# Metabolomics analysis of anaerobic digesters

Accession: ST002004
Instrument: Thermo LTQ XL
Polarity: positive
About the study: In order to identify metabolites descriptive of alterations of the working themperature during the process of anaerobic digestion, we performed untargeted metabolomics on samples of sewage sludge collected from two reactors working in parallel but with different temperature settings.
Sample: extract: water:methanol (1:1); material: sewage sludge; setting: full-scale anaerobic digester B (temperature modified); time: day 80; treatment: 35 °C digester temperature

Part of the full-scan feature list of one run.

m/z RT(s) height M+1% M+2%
372.347 130 8.2e3 - -
714.063 131 1.3e4 - -
194.070 131 8.2e3 - -
177.043 132 1.3e5 - -
179.040 132 1.3e5 - -
318.300 132 4.1e4 21 -
261.130 132 3.0e4 - -
276.280 132 2.1e4 - -
59.060 133 3.3e5 - -
716.060 133 9.8e3 - -
547.402 133 8.0e3 - -
283.049 134 3.6e4 - -
274.266 134 3.1e4 - -
274.279 134 2.5e4 - -
244.263 134 1.1e4 - -
101.071 134 1.8e4 - -
289.040 134 1.3e4 - -
234.040 134 1.0e4 - -
82.052 134 8.7e3 - -
274.281 135 2.5e4 - -
274.267 135 2.4e4 - -
259.115 135 2.0e4 - -
590.424 136 1.1e4 - -
71.037 136 8.0e3 - -
181.037 138 1.8e4 - -
274.258 138 8.3e3 - -
83.060 140 3.1e4 - -
305.156 142 2.6e4 - -
503.376 142 1.4e4 - -
136.061 144 1.1e5 - -
79.989 144 4.0e5 - -
214.016 146 1.4e4 - -
133.027 146 8.0e3 - -
59.060 148 2.1e5 - -
69.044 148 1.7e4 - -
96.921 148 1.2e4 - -
244.190 149 1.5e4 - -
168.068 149 8.4e3 - -
300.201 150 1.0e5 14 -
252.113 150 2.5e4 - -
252.103 150 2.3e4 - -
274.267 150 1.7e4 - -
252.116 150 1.4e4 - -
286.106 150 8.4e3 - -
88.075 151 1.6e5 - -
145.096 151 3.2e4 - -
60.044 153 2.8e5 - -
253.106 153 2.4e4 - -
286.118 153 1.2e4 - -
142.016 154 3.3e4 - -
136.061 155 3.3e5 - -
59.060 156 2.3e5 - -
80.993 156 8.2e3 - -
276.280 156 1.2e4 - -
254.112 156 8.6e3 - -
81.987 158 2.1e4 - -
269.101 158 1.4e4 - -
128.070 159 9.9e3 - -
105.042 160 1.0e4 - -
59.060 161 2.2e5 - -
88.075 161 2.0e5 3 -
148.096 162 3.4e4 - -
268.098 162 2.4e4 - -
268.108 162 1.3e4 - -
137.049 162 9.5e3 - -
130.086 164 8.7e3 - -
64.015 165 3.6e5 - -
111.066 165 1.9e4 - -
105.042 165 9.5e3 - -
112.895 165 9.0e3 - -
283.174 166 4.2e4 - -
203.139 167 8.2e3 - -
60.044 167 2.8e5 - -
286.120 167 1.1e4 - -
321.130 167 8.4e3 - -
136.061 168 3.7e5 - -
287.116 168 5.6e4 13 -
224.114 168 1.0e4 - -
199.180 168 1.0e4 - -
96.921 168 1.0e4 - -
300.052 169 1.2e4 - -
64.015 170 2.3e5 - -
138.042 170 1.3e4 - -
175.001 171 1.7e4 - -
60.044 172 3.0e5 - -
88.075 172 2.2e5 3 -
391.284 172 9.7e3 - -
136.061 173 3.9e5 - -
64.015 173 3.1e5 - -
59.060 173 2.4e5 - -
306.263 173 1.2e4 - -
291.272 173 1.2e4 - -
219.122 173 8.6e3 - -
286.106 173 8.5e3 - -
268.110 174 1.6e4 - -
274.281 175 1.4e4 - -
64.015 176 2.8e5 - -
81.044 177 8.7e3 - -
138.049 179 6.2e4 - -
118.086 179 1.0e4 - -
105.042 179 9.3e3 - -
118.086 180 1.5e4 - -
166.974 180 8.7e3 - -
372.347 180 8.6e3 - -
163.016 181 1.1e4 - -
105.042 181 9.0e3 - -
137.043 182 2.0e4 - -
59.060 183 2.2e5 - -
159.043 183 7.8e4 - -
272.100 184 9.9e3 - -
60.044 185 2.6e5 - -
424.363 185 8.2e3 - -
64.015 186 2.5e5 2 -
268.096 187 1.8e4 - -
139.050 187 1.2e4 - -
157.993 187 8.3e3 - -
64.015 188 3.9e5 2 -
59.060 188 2.5e5 - -
198.922 188 8.5e3 - -
88.075 189 2.3e5 - -
118.086 189 8.8e3 - -
287.116 190 5.4e4 - -
60.044 193 3.2e5 - -
123.092 193 9.9e3 - -
496.420 193 8.6e3 - -
64.015 194 3.6e5 - -
394.352 194 1.0e4 - -
327.201 196 1.4e4 - -
274.266 197 1.5e4 - -
300.289 197 8.6e3 - -
159.043 199 7.2e4 - -
291.048 199 1.9e4 - -
242.284 200 1.9e4 - -
286.119 200 1.5e4 - -
105.042 200 1.2e4 - -
88.075 201 2.6e5 2 -
253.093 201 5.1e4 - -
328.321 201 1.4e4 - -
59.060 203 2.1e5 - -
203.139 203 9.5e3 - -
83.060 203 3.1e4 - -
96.921 203 1.1e4 - -
64.015 207 4.1e5 - -
290.268 207 6.0e4 - -
377.145 207 2.7e4 - -
163.016 207 1.6e4 - -
397.294 207 8.3e3 - -
60.044 208 3.6e5 1 -
59.060 208 2.2e5 3 -
69.044 208 1.5e5 - -
142.016 208 4.3e4 - -
268.098 208 1.6e4 - -
81.044 208 9.3e3 - -
88.075 209 2.6e5 - -
287.116 209 5.6e4 - -
359.068 209 1.3e4 - -
112.895 210 8.1e3 - -
136.061 212 4.0e5 - -
105.042 212 1.3e4 - -
399.259 212 1.1e4 - -
274.280 213 1.7e4 - -
344.227 214 8.7e4 - -
88.075 215 2.7e5 - -
60.044 215 3.4e5 - -
59.060 215 2.2e5 - -
81.987 215 3.3e4 - -
96.921 215 1.1e4 - -
126.066 215 8.5e3 - -
69.044 216 1.5e5 - -
274.281 216 2.2e4 - -
274.267 216 1.7e4 - -
286.121 216 1.1e4 - -
286.108 216 1.1e4 - -
164.110 218 1.2e5 - -
345.231 220 1.2e4 - -
225.054 221 5.7e4 - -
365.157 221 1.4e4 - -
165.113 221 8.8e3 - -
69.044 222 1.2e5 - -
177.043 222 8.4e3 - -
60.044 223 3.5e5 - -
263.009 223 1.2e4 - -
88.075 224 2.6e5 - -
269.107 224 1.1e4 - -
558.435 224 1.0e4 - -
142.016 226 3.9e4 - -
124.087 227 1.2e4 - -
88.075 228 2.7e5 - -
101.071 230 5.4e4 - -
164.037 230 2.1e4 - -
111.066 231 3.0e4 - -
274.267 231 1.0e4 - -
82.052 231 8.2e3 - -
112.050 231 8.2e3 - -
269.088 232 2.0e5 - -
286.119 232 1.5e4 - -
60.044 234 3.2e5 - -
274.267 234 1.7e4 - -
330.336 234 1.5e4 - -
288.117 234 1.1e4 - -
268.096 234 1.1e4 - -
213.054 234 1.1e4 - -
177.032 235 3.0e4 - -
123.092 235 1.2e4 - -
89.079 235 8.2e3 - -
284.098 236 1.2e4 - -
60.044 237 3.3e5 - -
69.044 237 1.3e5 - -
59.060 238 2.4e5 - -
152.959 238 1.2e4 - -
166.974 238 8.7e3 - -
164.110 239 1.3e5 - -
74.096 239 5.1e4 - -
270.091 239 1.7e4 - -
389.257 239 1.1e4 - -
88.075 240 2.8e5 - -
328.321 240 1.2e4 - -
64.015 240 4.0e5 2 -
307.043 240 2.9e4 14 -
126.066 240 2.6e4 - -
198.922 240 8.9e3 - -
199.038 243 1.1e4 - -
112.050 243 8.0e3 - -
60.044 244 2.8e5 - -
164.037 244 1.1e4 - -
244.190 245 5.8e4 13 -
226.179 245 1.8e4 - -
286.107 245 1.4e4 - -
286.121 245 1.1e4 - -
394.352 245 9.6e3 - -
274.260 245 8.0e3 - -
60.044 246 3.6e5 - -
88.075 246 2.7e5 - -
226.180 246 1.7e4 - -
178.072 246 9.0e3 - -
96.921 247 8.2e3 - -
408.368 247 8.0e3 - -
268.098 248 9.7e3 - -
286.108 249 1.2e4 - -
274.267 250 2.1e4 - -
276.280 250 1.6e4 - -
283.026 250 9.7e3 - -
64.015 252 3.2e5 - -
60.044 252 3.1e5 1 -
105.042 253 1.2e4 - -
59.060 253 2.3e5 - -
88.075 255 2.6e5 - -
126.066 255 3.3e4 - -
164.110 256 1.3e5 - -
230.175 256 1.1e4 - -
111.066 258 1.1e4 - -
64.015 259 4.1e5 - -
88.075 259 3.0e5 - -
143.081 259 1.2e4 - -
286.105 259 1.2e4 - -
69.044 260 1.3e5 - -
300.965 260 8.5e3 - -
59.060 261 2.4e5 - -
164.110 262 1.5e5 - -
182.948 262 2.0e4 - -
166.974 262 1.2e4 - -
96.922 262 1.2e4 - -
333.263 262 8.5e3 - -
112.050 262 8.2e3 - -
242.113 263 2.7e4 - -
274.280 263 1.9e4 - -
300.052 265 1.1e4 - -
263.009 265 1.2e4 - -
88.075 267 3.0e5 - -
69.044 268 1.5e5 - -
74.096 268 3.7e4 - -
259.106 268 1.1e4 - -
328.320 268 1.1e4 - -
64.015 269 3.9e5 2 -
144.982 269 1.3e5 4 -
372.347 269 1.0e4 - -
394.352 271 8.8e3 - -
59.060 273 2.4e5 - -
409.183 273 9.6e3 - -
388.254 275 6.0e4 - -
164.056 275 1.0e4 - -
81.044 275 9.1e3 - -
372.036 275 8.5e3 - -
181.027 277 1.7e4 - -
491.298 278 8.3e3 - -
59.060 279 2.7e5 - -
124.086 280 1.2e4 - -
242.113 280 8.5e3 - -
242.080 281 3.3e4 - -
302.305 281 2.3e4 - -
268.096 281 1.1e4 - -
251.077 281 9.0e3 - -
88.075 282 3.1e5 2 -
111.066 285 1.3e4 - -
74.096 286 4.2e4 - -
168.068 286 1.2e4 - -
260.933 286 8.6e3 - -
60.044 287 3.9e5 - -
137.045 287 2.8e5 - -
142.016 287 5.5e4 - -
114.091 287 1.6e4 - -
145.097 287 1.1e4 - -
287.116 288 7.3e4 - -
114.091 288 1.2e4 - -
159.043 289 1.0e5 - -
274.280 289 2.0e4 - -
59.060 290 3.0e5 - -
88.075 290 3.0e5 - -
164.110 290 2.4e5 - -
83.060 290 3.0e4 - -
370.295 290 3.0e4 - -
141.065 290 1.0e4 - -
143.081 292 1.4e4 - -
263.009 293 1.2e4 - -
394.352 293 9.2e3 - -
64.015 295 4.1e5 - -
207.159 297 1.1e4 - -
161.091 299 1.2e4 - -
452.394 299 8.1e3 - -
88.075 301 3.0e5 - -
198.922 301 1.2e4 - -
120.966 301 8.6e3 - -
60.044 301 3.6e5 - -
275.271 301 9.5e3 - -
144.982 302 2.5e5 - -
286.107 302 1.2e4 - -
199.180 303 1.2e4 - -
88.075 304 2.7e5 - -
414.321 304 3.5e4 - -
96.921 304 2.0e4 - -
59.060 305 3.2e5 - -
69.044 305 1.9e5 - -
515.242 306 4.6e4 29 -
268.097 308 2.5e4 - -
114.091 308 1.4e4 - -
333.263 309 1.3e4 - -
279.158 309 1.0e4 - -
175.107 309 9.7e3 - -
59.060 310 3.2e5 - -
350.290 310 1.5e4 - -
73.039 310 1.1e4 - -
258.242 312 3.0e4 26 -
162.946 312 1.6e4 - -
60.044 312 3.6e5 - -
80.993 312 1.1e4 - -
242.284 312 8.5e3 - -
83.060 313 3.1e4 - -
372.347 313 1.4e4 - -
104.992 313 9.9e3 - -
168.933 313 9.3e3 - -
131.081 313 8.3e3 - -
274.266 314 5.0e4 - -
269.080 314 4.8e4 12 -
386.238 314 2.6e4 - -
286.120 314 1.7e4 - -
286.107 314 1.3e4 - -
118.086 315 2.2e4 - -
179.972 315 1.5e4 - -
397.294 315 1.1e4 - -
300.965 315 8.1e3 - -
164.110 316 3.1e5 - -
144.982 317 3.1e5 - -
433.283 317 9.8e3 - -
69.044 318 1.7e5 - -
307.036 318 8.7e3 - -
59.060 319 3.3e5 - -
286.107 319 1.2e4 - -
286.122 319 1.2e4 - -
274.250 319 1.0e4 - -
274.253 319 8.4e3 - -
274.281 320 5.2e4 - -
274.259 320 2.0e4 - -
105.042 320 1.4e4 - -
274.291 320 1.2e4 - -
103.955 320 1.2e4 - -
79.990 320 1.1e4 - -
415.324 320 1.0e4 - -
284.221 320 8.1e3 - -
60.044 322 3.0e5 - -
274.288 323 2.1e4 - -
274.261 323 1.9e4 - -
404.249 323 1.6e4 - -
251.069 323 1.4e4 - -
274.142 323 1.2e4 - -
274.208 323 1.1e4 - -
274.406 323 1.1e4 - -
433.283 324 1.1e4 - -
371.298 324 1.0e4 - -
348.036 324 9.6e3 - -
60.044 325 3.4e5 - -
287.117 325 1.1e5 - -
268.097 325 1.9e4 - -
181.028 325 1.7e4 - -
182.948 325 1.6e4 - -
269.106 325 1.3e4 - -
205.118 325 8.2e3 - -
231.251 326 9.5e3 - -
547.402 326 8.3e3 - -
144.982 327 3.3e5 - -
432.280 327 4.9e4 - -
